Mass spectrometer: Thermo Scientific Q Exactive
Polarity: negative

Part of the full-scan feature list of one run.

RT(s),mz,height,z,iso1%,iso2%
267,245.139,3.5e4,-,-,-
267,227.092,3.3e4,-,-,-
268,122.061,5.5e4,-,-,-
268,153.092,5.0e4,-,-,-
268,139.051,3.8e4,-,-,-
268,137.072,3.5e4,-,-,-
268,108.022,3.1e4,-,-,-
268,135.971,1.7e5,-,-,-
268,169.087,1.1e5,-,-,-
268,74.024,6.9e4,-,-,-
268,150.921,4.5e4,-,-,-
269,208.985,3.3e5,-,-,-
269,121.972,1.3e5,-,-,-
269,161.885,5.2e4,-,-,-
269,120.979,5.2e4,-,-,-
269,109.030,3.2e4,-,-,-
270,98.949,4.3e4,-,-,-
270,123.963,2.6e5,-,-,-
271,124.984,2.2e5,-,-,-
271,302.155,2.0e5,-,-,-
271,148.906,1.5e5,-,-,-
271,179.919,4.9e4,-,-,-
271,231.082,3.7e4,-,-,-
271,118.969,3.3e4,-,-,-
271,101.981,3.2e4,-,-,-
275,141.071,2.6e5,-,-,-
275,116.035,7.1e4,-,-,-
277,140.963,2.9e5,-,-,-
277,103.024,3.4e4,-,-,-
278,254.982,3.0e5,-,-,-
278,275.108,5.4e4,-,-,-
278,311.975,3.3e4,-,-,-
279,141.070,2.9e5,-,-,-
279,121.031,1.1e5,-,-,-
279,203.930,3.1e4,-,-,-
280,288.013,6.5e4,-,-,-
281,269.109,3.5e4,-,-,-
281,123.963,1.5e5,-,-,-
281,116.032,1.2e5,-,-,-
282,261.067,7.6e4,-,-,-
282,247.946,6.4e4,-,-,-
282,331.097,4.3e4,-,-,-
282,120.979,3.6e4,-,-,-
282,83.050,3.5e4,-,-,-
283,310.091,3.6e5,-,-,-
283,525.665,5.0e4,-,-,-
283,239.087,3.7e4,-,-,-
284,250.076,1.2e5,-,-,-
284,246.056,7.0e4,-,-,-
284,219.037,3.4e4,-,-,-
284,182.921,1.7e5,-,-,-
284,238.095,6.1e4,-,-,-
284,299.069,4.7e4,-,-,-
284,91.031,4.2e4,-,-,-
285,423.175,5.1e4,-,-,-
285,79.957,3.4e5,-,-,-
286,118.969,3.8e4,-,-,-
288,182.921,1.7e5,-,-,-
288,114.936,1.8e5,-,-,-
288,248.196,6.3e4,-,-,-
288,352.045,4.2e4,-,-,-
289,123.964,6.6e4,-,-,-
289,274.068,4.8e4,-,-,-
289,146.046,9.0e4,-,-,-
289,74.024,4.6e4,-,-,-
290,242.052,3.9e4,-,-,-
291,247.946,5.8e4,-,-,-
291,140.964,2.6e5,-,-,-
292,182.921,1.5e5,-,-,-
293,185.081,1.3e5,-,-,-
294,184.996,7.6e4,-,-,-
294,103.024,3.5e4,-,-,-
294,91.031,4.9e4,-,-,-
297,114.936,1.7e5,-,-,-
297,182.921,1.7e5,-,-,-
297,121.031,8.6e4,-,-,-
298,204.970,4.6e4,-,-,-
299,114.936,1.8e5,-,-,-
299,121.031,9.0e4,-,-,-
299,243.082,5.3e4,-,-,-
300,141.071,2.6e5,-,-,-
302,91.031,5.3e4,-,-,-
304,114.936,1.9e5,-,-,-
304,122.045,3.9e4,-,-,-
304,185.158,7.8e4,-,-,-
304,134.036,4.2e4,-,-,-
306,205.051,3.7e4,-,-,-
307,171.958,2.4e5,-,-,-
307,148.906,1.3e5,-,-,-
307,173.956,1.0e5,-,-,-
307,184.919,7.7e4,-,-,-
307,213.015,7.2e4,-,-,-
307,141.070,3.5e5,-,-,-
307,160.935,2.1e5,-,-,-
307,182.921,1.5e5,-,-,-
307,185.156,1.0e5,-,-,-
307,213.150,9.1e4,-,-,-
307,475.133,7.6e4,-,-,-
307,117.038,7.0e4,-,-,-
307,156.027,6.1e4,-,-,-
